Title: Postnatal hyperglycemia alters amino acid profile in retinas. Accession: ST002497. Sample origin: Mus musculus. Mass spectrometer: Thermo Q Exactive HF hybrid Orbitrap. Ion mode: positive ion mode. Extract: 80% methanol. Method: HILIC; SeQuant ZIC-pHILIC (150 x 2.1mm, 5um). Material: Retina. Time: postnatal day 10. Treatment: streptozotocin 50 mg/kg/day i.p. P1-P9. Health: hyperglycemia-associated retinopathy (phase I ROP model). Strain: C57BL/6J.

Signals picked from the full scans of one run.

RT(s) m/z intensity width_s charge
489 295.1283 1.2e5 19 -
489 227.0166 3.3e4 15 -
489 360.1613 3.1e4 7 -
490 214.0905 3.4e5 93 -
490 191.0546 2.0e5 15 -
490 160.1079 1.6e5 17 -
490 333.1399 1.5e5 16 -
490 355.1217 6.8e4 15 -
490 143.0337 4.3e4 11 -
490 200.0359 4.2e4 21 -
490 283.0739 4.1e4 20 -
490 191.1638 3.6e4 75 -
490 245.0507 3.5e4 18 -
490 213.0366 3.1e4 9 -
492 200.1755 1.7e5 18 -
492 207.1007 8.7e4 24 -
492 261.1439 7.6e4 16 -
492 145.9855 7.2e4 86 -
492 236.0724 5.9e4 42 -
492 228.0975 5.8e4 18 -
492 117.0576 4.7e4 14 -
492 453.1505 4.4e4 23 -
492 284.1600 4.3e4 22 -
492 417.1880 4.0e4 23 -
492 202.1798 3.9e4 75 -
492 166.0973 3.9e4 39 -
493 250.0505 1.2e5 31 -
493 275.1595 4.4e4 17 -
493 213.0939 3.7e4 11 -
493 174.1276 3.6e4 83 -
493 209.0183 3.6e4 13 -
493 322.1866 3.6e4 17 -
494 338.3412 1.2e5 97 -
494 187.0363 7.1e4 15 -
494 470.1643 3.8e4 13 -
496 174.1487 2.9e5 23 1
496 448.1824 7.5e4 13 1
496 100.0510 7.1e4 15 -
496 110.0716 4.4e4 79 -
496 385.2553 4.3e4 19 -
496 534.1556 4.1e4 14 -
496 160.0603 3.9e4 16 -
497 111.0557 3.2e5 14 -
497 120.0657 8.2e4 19 -
497 76.0400 4.2e4 88 -
497 234.0143 3.5e4 12 -
498 166.0862 2.8e5 21 1
498 477.1625 2.1e5 16 1
498 227.1134 1.9e5 19 1
498 289.0531 5.6e4 11 -
498 191.1024 5.6e4 21 -
500 157.0246 5.4e4 15 -
500 339.3447 3.3e4 45 -
501 509.1603 3.7e5 13 1
501 120.1021 3.4e5 15 1
501 282.0482 1.8e5 16 -
501 239.1386 1.8e5 97 -
501 173.0420 1.4e5 15 -
501 455.1802 7.5e4 19 -
501 162.1123 6.0e4 15 -
501 267.0715 3.4e4 15 -
502 113.0479 4.8e4 19 -
504 245.0897 7.1e4 19 -
504 175.0226 5.3e4 19 -
504 162.9842 4.7e4 45 -
505 112.0721 7.5e4 18 -
505 244.1608 7.0e4 14 -
505 348.0660 3.3e4 18 -
506 194.0479 1.6e5 28 1
506 288.0562 1.2e5 17 1
506 179.0483 6.3e4 24 -
508 136.0427 3.6e5 14 -
508 114.0917 2.4e5 66 -
508 192.0500 1.0e5 47 -
508 112.0299 6.1e4 5 -
508 244.0253 5.8e4 5 -
508 112.0728 5.1e4 8 -
508 197.0044 4.5e4 17 -
508 395.1052 4.0e4 18 -
509 267.0584 4.1e5 18 1
509 417.1238 3.2e5 13 1
509 127.1232 1.2e5 18 -
509 205.1179 6.1e4 14 -
509 244.1618 5.6e4 7 -
509 212.1510 4.9e4 4 -
509 173.1285 4.2e4 17 -
512 168.9458 4.7e4 30 -
514 139.0179 2.5e5 60 -
514 173.9963 8.3e4 10 -
514 245.0764 7.7e4 17 -
514 356.1462 5.1e4 21 1
514 180.0442 4.9e4 53 -
514 289.0403 4.2e4 18 -
514 254.1018 3.1e4 17 -
514 144.9274 3.1e4 33 -
515 215.0648 3.0e5 20 1
515 217.0680 1.5e5 19 -
515 257.1240 1.2e5 28 -
515 786.1648 5.6e4 17 1
515 99.0558 4.3e4 73 -
